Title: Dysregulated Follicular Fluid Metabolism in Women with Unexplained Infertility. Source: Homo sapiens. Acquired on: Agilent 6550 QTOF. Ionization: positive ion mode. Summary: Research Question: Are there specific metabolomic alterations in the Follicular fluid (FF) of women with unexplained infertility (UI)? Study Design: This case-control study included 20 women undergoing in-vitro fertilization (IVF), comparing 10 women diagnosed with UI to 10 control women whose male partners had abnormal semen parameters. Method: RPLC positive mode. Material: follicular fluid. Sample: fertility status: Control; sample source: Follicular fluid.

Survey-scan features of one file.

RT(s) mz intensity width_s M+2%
326 369.1680 1.3e4 27 -
326 274.1992 1.0e4 17 -
326 331.1704 9.5e3 17 -
326 413.1738 8.5e3 28 -
326 219.1352 8.1e3 25 -
326 533.3028 6.6e3 13 -
326 300.1790 5.5e3 25 -
326 476.2517 5.3e3 27 -
326 231.1694 5.2e3 26 -
326 257.1346 4.8e3 21 -
326 137.1317 4.5e3 36 -
326 466.2192 4.4e3 32 -
326 457.2351 4.1e3 32 -
326 315.1761 4.0e3 28 -
326 505.3085 3.9e3 17 -
326 356.2602 3.8e3 13 -
326 147.0644 3.7e3 17 -
326 263.0894 3.6e3 28 -
326 431.1992 3.2e3 35 -
326 104.0598 2.6e3 21 -
326 336.1557 2.5e3 21 -
326 412.1770 2.1e3 17 -
326 448.2270 1.7e3 25 -
326 199.0440 1.7e3 23 -
326 157.1213 1.4e3 18 -
330 135.0799 1.0e4 40 -
330 201.1253 9.8e3 32 -
330 228.1942 8.2e3 32 -
330 127.0371 7.8e3 36 -
330 474.2303 6.9e3 10 -
330 192.1008 3.9e3 21 -
330 249.1105 3.4e3 28 -
330 329.0031 3.2e3 24 -
330 230.0715 3.2e3 17 -
330 203.1053 2.8e3 47 -
330 327.0058 2.5e3 24 -
330 185.0941 2.4e3 37 -
330 186.1841 2.3e3 34 -
330 120.0834 1.8e3 108 -
333 165.0093 1.5e4 14 -
333 152.0252 1.4e4 14 -
333 460.2522 1.2e4 21 -
333 153.1265 1.1e4 32 -
333 153.0684 1.1e4 14 -
333 165.0450 9.3e3 14 -
333 189.0454 9.0e3 14 -
333 129.0674 7.9e3 20 -
333 143.0845 6.3e3 24 -
333 193.1210 6.1e3 105 -
333 113.0589 5.2e3 157 -
333 154.0764 4.4e3 14 -
333 467.2283 3.8e3 18 -
333 102.0458 3.6e3 24 -
333 254.1968 3.5e3 68 -
333 251.1620 3.5e3 70 -
333 464.1883 3.3e3 24 -
333 142.0764 2.3e3 28 -
333 171.1390 2.3e3 54 -
333 361.1457 2.1e3 17 -
333 309.1298 1.6e3 14 -
337 413.1341 1.5e4 41 -
337 117.0904 1.1e4 435 -
337 303.1940 7.7e3 24 -
337 507.2481 7.3e3 20 -
337 424.3027 6.5e3 13 -
337 853.5184 5.8e3 13 -
337 511.3515 5.6e3 13 -
337 251.1803 4.6e3 18 -
337 523.1998 4.2e3 41 -
337 250.0851 3.4e3 24 -
337 131.0483 3.3e3 27 -
337 265.1829 3.3e3 13 -
337 192.1377 3.2e3 62 -
337 217.1203 2.7e3 115 -
337 581.2419 2.3e3 31 -
337 232.0727 2.3e3 17 -
337 115.0738 2.1e3 44 -
337 127.1108 1.7e3 36 -
337 429.1078 1.7e3 27 -
337 531.0503 1.6e3 31 -
337 589.0075 1.3e3 31 -
340 158.0716 1.1e4 18 -
340 501.3495 9.4e3 21 -
340 173.0946 9.3e3 18 -
340 572.3902 8.8e3 17 -
340 216.1368 8.8e3 14 -
340 499.3345 8.6e3 14 -
340 175.1110 7.8e3 21 -
340 209.1527 7.6e3 34 -
340 157.0638 6.1e3 18 -
340 116.0668 5.1e3 24 -
340 345.1902 5.1e3 39 -
340 145.0637 4.9e3 24 -
340 144.0562 4.8e3 21 -
340 237.1105 4.7e3 28 -
340 471.0919 4.2e3 49 -
340 133.0645 3.8e3 51 -
340 253.1431 3.7e3 18 -
340 271.1688 3.6e3 42 -
340 191.0840 3.6e3 34 -
340 803.2788 3.5e3 31 -
340 255.1220 3.2e3 28 -
340 147.0786 3.2e3 77 -
340 187.1100 2.3e3 71 -
340 288.1592 2.3e3 21 -
340 465.1589 2.0e3 28 -
340 199.1671 2.0e3 20 -
340 473.0934 1.7e3 24 -
340 337.1980 1.4e3 39 -
343 360.2353 1.5e4 18 -
343 372.2551 1.2e4 14 -
343 356.2386 1.2e4 18 -
343 225.0897 1.1e4 21 -
343 621.3466 7.3e3 14 -
343 244.2254 7.1e3 17 -
343 375.1970 6.9e3 13 -
343 376.0991 5.3e3 17 -
343 223.1672 5.3e3 116 -
343 197.0947 4.6e3 21 -
343 125.0961 3.6e3 17 -
343 203.1414 3.1e3 138 -
343 128.1422 3.0e3 34 -
343 436.2118 2.8e3 28 -
343 529.0500 2.6e3 49 -
343 805.2911 1.8e3 27 -
343 305.1688 1.7e3 18 -
343 139.0516 1.5e3 14 -
347 359.2013 1.5e4 17 -
347 177.0873 1.4e4 21 -
347 295.1889 1.2e4 21 -
347 483.3034 8.0e3 13 -
347 283.1500 7.2e3 21 -
347 391.1919 7.0e3 17 -
347 338.2301 6.6e3 17 -
347 275.1982 6.2e3 17 -
347 386.2391 5.2e3 17 -
347 331.0408 4.0e3 24 -
347 207.0979 3.8e3 13 -
347 359.2522 3.6e3 40 -
347 284.9996 3.2e3 17 -
347 490.2410 2.7e3 14 -
347 489.3136 2.6e3 14 -
347 164.9194 2.6e3 79 -
347 297.2155 2.3e3 35 -
351 369.2457 1.5e4 14 -
351 407.2226 9.7e3 14 -
351 386.2716 6.3e3 20 -
351 149.1067 3.6e3 20 -
354 330.2234 8.8e3 17 -
354 505.4073 2.6e3 27 -
354 373.2194 2.3e3 27 -
357 275.1735 1.5e4 30 -
357 358.2484 1.4e4 24 -
357 533.4022 9.2e3 13 -
357 302.1874 9.2e3 33 -
357 449.3449 8.2e3 66 -
357 405.2427 6.6e3 14 -
357 383.2609 4.6e3 13 -
357 293.1070 4.4e3 23 -
357 770.4804 3.6e3 14 -
357 375.2438 3.6e3 36 -
357 433.3133 3.6e3 30 -
357 789.4617 3.1e3 17 -
357 348.2615 2.8e3 30 -
357 629.3959 2.3e3 23 -
360 293.1841 1.1e4 30 -
360 796.5633 6.1e3 23 -
360 207.6058 5.7e3 30 -
360 825.4289 4.3e3 23 46
360 513.2357 3.8e3 23 -
360 140.1069 3.4e3 31 -
360 460.2092 3.0e3 23 -
360 414.2686 2.5e3 31 -
360 575.4852 2.3e3 20 -
360 493.3344 2.1e3 27 -
360 450.1809 2.0e3 20 -
360 419.2993 1.9e3 20 -
360 477.3754 1.7e3 23 -
360 531.0617 1.5e3 30 -
364 235.1316 8.8e3 30 -
364 194.1533 6.1e3 14 -
364 654.3400 5.2e3 17 -
364 208.1419 3.5e3 27 -
364 353.1761 2.8e3 17 -
364 562.2902 2.1e3 14 -
364 345.2026 2.0e3 40 -
368 273.1828 9.8e3 30 -
368 413.2708 8.6e3 14 -
368 430.2961 6.2e3 20 -
368 283.1155 6.1e3 59 -
368 446.2930 4.7e3 20 -
368 451.2488 3.8e3 13 -
368 469.3175 3.2e3 44 -
368 158.0954 2.7e3 20 -
368 491.3184 2.0e3 33 -
371 328.2458 1.5e4 27 -
371 635.3623 1.3e4 13 38
371 493.2680 9.8e3 33 -
371 136.1114 9.4e3 37 -
371 529.3802 8.2e3 13 -
